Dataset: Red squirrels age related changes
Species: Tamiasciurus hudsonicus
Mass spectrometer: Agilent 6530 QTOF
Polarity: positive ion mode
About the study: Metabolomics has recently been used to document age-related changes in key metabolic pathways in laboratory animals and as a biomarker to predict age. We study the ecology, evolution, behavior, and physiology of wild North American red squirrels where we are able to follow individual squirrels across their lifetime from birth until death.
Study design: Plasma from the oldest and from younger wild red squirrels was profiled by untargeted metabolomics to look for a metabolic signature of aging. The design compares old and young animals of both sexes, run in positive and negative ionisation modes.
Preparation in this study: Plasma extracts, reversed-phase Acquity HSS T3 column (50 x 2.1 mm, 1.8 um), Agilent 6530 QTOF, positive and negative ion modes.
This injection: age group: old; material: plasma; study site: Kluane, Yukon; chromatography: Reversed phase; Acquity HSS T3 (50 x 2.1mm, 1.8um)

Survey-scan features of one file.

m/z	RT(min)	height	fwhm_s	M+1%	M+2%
247.025	2.89	2.2e4	5	8	7
146.118	3.09	4.8e4	7	10	-
382.180	3.14	2.3e4	6	21	8
220.118	3.39	9.0e4	8	11	2
242.100	3.39	5.4e4	7	12	2
157.084	3.54	2.1e4	6	11	-
169.047	3.61	2.1e4	7	-	-
217.105	3.66	1.6e5	8	10	1
195.123	3.66	3.4e4	8	-	-
399.214	3.67	3.0e4	4	24	47
196.099	3.68	2.1e4	7	-	-
205.098	3.69	2.1e6	7	14	50
188.071	3.69	9.3e5	7	-	-
189.070	3.69	5.6e5	7	11	1
207.220	3.69	7.1e4	4	-	-
409.188	3.69	6.0e4	6	27	100
227.080	3.69	4.3e4	8	15	48
215.097	3.84	2.3e4	5	16	-
157.084	3.90	4.0e4	6	9	-
220.120	3.95	2.6e5	5	12	1
309.060	4.10	4.6e4	6	15	4
244.155	4.15	3.1e4	6	15	-
147.058	4.49	2.8e4	5	10	-
114.092	4.59	5.9e5	5	9	1
227.176	4.59	1.7e5	5	13	2
136.074	4.60	2.7e5	6	7	-
249.158	4.60	8.7e4	5	14	2
261.144	4.71	2.2e4	7	13	-
153.055	4.88	6.0e4	6	10	-
337.091	4.88	6.0e4	5	15	-
180.066	4.93	1.3e5	6	11	-
202.048	4.93	1.2e5	6	10	1
105.034	4.93	3.8e4	6	9	-
261.132	4.95	2.8e5	5	11	2
239.149	4.95	8.2e4	5	12	2
153.055	5.08	2.4e4	5	9	-
125.986	5.30	2.9e4	163	-	-
227.176	5.30	2.1e4	5	15	-
249.158	5.31	1.8e4	5	14	-
263.119	5.35	5.3e4	4	16	4
261.125	5.35	3.4e4	4	21	-
121.051	5.47	1.3e6	6	7	-
139.062	5.47	1.2e6	6	8	1
138.063	5.49	1.8e4	6	-	-
120.054	5.50	1.8e4	6	-	-
194.084	5.77	2.8e4	5	-	-
216.066	5.77	1.9e4	5	13	-
161.066	6.12	2.1e4	5	14	-
305.159	6.13	3.1e5	5	13	2
283.177	6.13	1.0e5	5	13	2
300.203	6.13	4.5e4	5	16	3
137.060	6.43	4.8e4	5	9	-
251.104	6.61	8.1e4	5	-	-
257.101	6.66	1.3e5	5	10	2
217.107	6.66	1.9e4	5	13	3
197.115	6.79	9.0e4	5	10	2
183.063	6.90	1.8e4	5	-	-
349.185	7.16	3.1e5	4	15	3
327.202	7.16	8.7e4	4	15	3
344.229	7.16	8.2e4	4	16	3
242.176	7.46	4.5e4	5	17	2
393.210	8.06	2.4e5	4	18	3
388.254	8.06	7.6e4	4	19	4
371.228	8.06	7.0e4	4	16	3
197.079	8.46	2.1e4	5	11	-
176.071	8.59	2.4e4	4	20	2
365.179	8.66	2.0e4	6	-	-
329.140	8.67	6.3e5	5	20	3
715.275	8.67	3.9e5	4	43	11
283.134	8.67	3.2e5	5	20	-
311.129	8.67	2.7e5	5	21	3
369.132	8.67	1.9e5	5	20	4
285.149	8.67	1.6e5	5	19	3
267.139	8.67	9.8e4	5	20	3
364.177	8.67	9.3e4	6	21	-
343.155	8.67	4.7e4	5	23	6
712.264	8.67	4.2e4	4	87	-
239.143	8.67	3.8e4	5	20	-
265.123	8.67	2.2e4	5	21	-
539.193	8.67	1.9e4	6	69	-
366.127	8.67	1.9e4	7	45	-
182.566	8.69	2.0e4	8	23	-
437.237	8.87	1.7e5	4	19	4
432.281	8.87	6.4e4	4	19	4
415.255	8.87	4.8e4	4	19	5
384.166	9.07	4.8e4	4	19	5
331.155	9.07	6.5e4	5	21	4
303.160	9.07	4.5e4	5	21	3
371.148	9.07	3.0e4	4	23	5
406.148	9.07	2.0e4	4	20	-
366.192	9.07	1.8e4	5	23	6
285.149	9.08	1.8e4	5	22	-
481.263	9.57	1.1e5	4	23	4
476.308	9.57	4.5e4	4	22	5
459.281	9.57	3.4e4	4	20	5
525.289	10.22	7.1e4	4	23	6
520.334	10.22	2.9e4	4	24	6
503.308	10.22	2.1e4	4	28	6
163.133	10.23	2.0e4	5	8	-
185.115	10.24	6.9e4	5	10	-
229.141	10.38	2.0e4	6	12	-
569.315	10.79	4.1e4	4	26	7
564.360	10.79	1.8e4	4	26	9
475.326	10.82	1.9e4	5	30	-
211.095	10.96	1.3e5	5	9	-
171.102	10.96	4.8e4	5	11	-
223.095	11.15	2.9e4	7	-	-
613.341	11.32	2.0e4	4	28	7
385.148	11.43	2.9e4	5	17	6
215.105	12.86	3.1e4	5	14	2
314.233	13.19	2.0e4	5	24	-
236.129	13.44	1.9e4	5	20	4
422.129	13.73	2.5e4	5	52	-
133.065	13.74	2.2e4	6	-	-
246.022	13.74	2.0e4	6	18	-
230.049	13.74	1.9e4	6	13	-
363.218	14.04	6.2e4	5	22	5
385.200	14.04	2.9e4	5	23	6
211.131	14.09	3.1e4	19	11	-
521.294	14.39	1.9e4	7	26	-
261.111	14.73	2.0e4	6	14	-
565.320	14.80	1.9e4	7	30	8
213.147	14.82	2.7e4	7	-	-
192.139	14.85	8.2e5	5	13	1
214.121	14.85	1.9e5	5	13	1
405.253	14.85	2.4e4	4	26	5
245.079	15.17	2.0e4	5	12	-
253.142	15.23	1.3e5	5	13	-
213.149	15.23	5.5e4	5	14	2
155.571	15.23	1.8e4	5	17	-
362.255	15.34	4.0e4	6	21	-
158.154	15.45	2.5e4	5	13	-
179.107	15.72	5.2e4	6	11	2
277.142	15.94	2.6e4	5	15	-
255.160	15.94	1.9e4	5	17	-
266.173	16.01	3.0e4	5	18	3
244.191	16.01	2.4e4	5	17	-
482.276	16.26	1.8e4	4	75	-
228.196	16.31	3.4e4	6	16	-
282.205	16.32	3.3e4	6	18	2
250.178	16.32	1.9e4	7	-	-
496.952	16.41	2.0e4	4	77	-
498.605	16.41	1.9e4	4	66	-
281.212	16.51	2.5e4	5	22	3
479.227	16.52	2.2e4	5	27	9
513.281	16.55	1.9e4	4	73	-
511.627	16.56	2.1e4	4	68	-
409.164	16.65	2.5e4	5	25	-
526.303	16.69	2.0e4	4	78	-
527.956	16.69	1.9e4	5	73	-
540.978	16.82	1.8e4	5	80	-
175.112	16.84	6.3e4	5	13	1
141.959	16.93	4.6e4	701	-	-
367.174	17.01	1.9e4	5	20	-
333.169	17.48	1.8e4	5	18	-
195.102	17.55	2.6e5	5	11	2
167.070	17.55	3.1e4	6	10	-
386.291	17.61	3.2e4	5	24	5
390.286	17.64	3.0e4	5	24	5
550.315	17.95	1.9e4	5	30	-
815.336	18.04	3.6e4	5	14	-
815.085	18.04	3.4e4	5	79	-
814.836	18.04	1.9e4	5	-	-
356.280	18.06	1.9e4	5	25	4
550.315	18.09	1.8e4	5	29	-
239.162	18.16	4.4e4	5	13	-
337.106	18.33	4.4e4	4	20	3
239.162	18.34	1.9e4	4	13	-
616.178	18.40	1.2e6	6	42	9
684.165	18.40	8.6e4	6	41	11
614.182	18.40	7.3e4	6	38	-
674.136	18.41	2.9e4	8	42	38
554.247	18.52	2.9e4	8	32	11
538.281	18.53	6.7e4	8	30	11
480.279	18.53	5.9e4	9	30	10
498.290	18.54	1.2e5	9	29	10
462.268	18.54	2.6e4	9	31	11
459.201	18.59	2.5e5	6	25	5
137.060	18.59	1.2e5	6	9	1
454.245	18.59	9.7e4	6	26	-
313.093	18.59	3.4e4	5	20	10
261.186	18.59	3.2e4	5	18	-
437.207	18.60	1.8e5	5	25	5
415.213	18.60	9.7e4	5	27	5
432.240	18.60	4.8e4	5	25	5
238.088	18.60	2.8e4	5	27	-
302.216	18.61	3.0e4	5	21	7
125.987	18.89	8.9e4	691	-	-
358.296	18.91	3.2e4	5	24	4
580.370	19.01	2.9e4	6	31	8
249.183	19.02	1.0e5	5	17	-
209.191	19.02	3.5e4	5	14	-
223.206	19.02	2.9e4	5	17	-
135.117	19.02	2.3e4	5	13	-
191.180	19.03	5.0e4	5	16	-
153.128	19.03	2.0e4	5	12	5
343.296	19.21	1.8e4	5	23	-
249.183	19.28	8.5e4	5	16	3
191.180	19.28	4.0e4	5	15	-
209.190	19.28	2.8e4	5	16	-
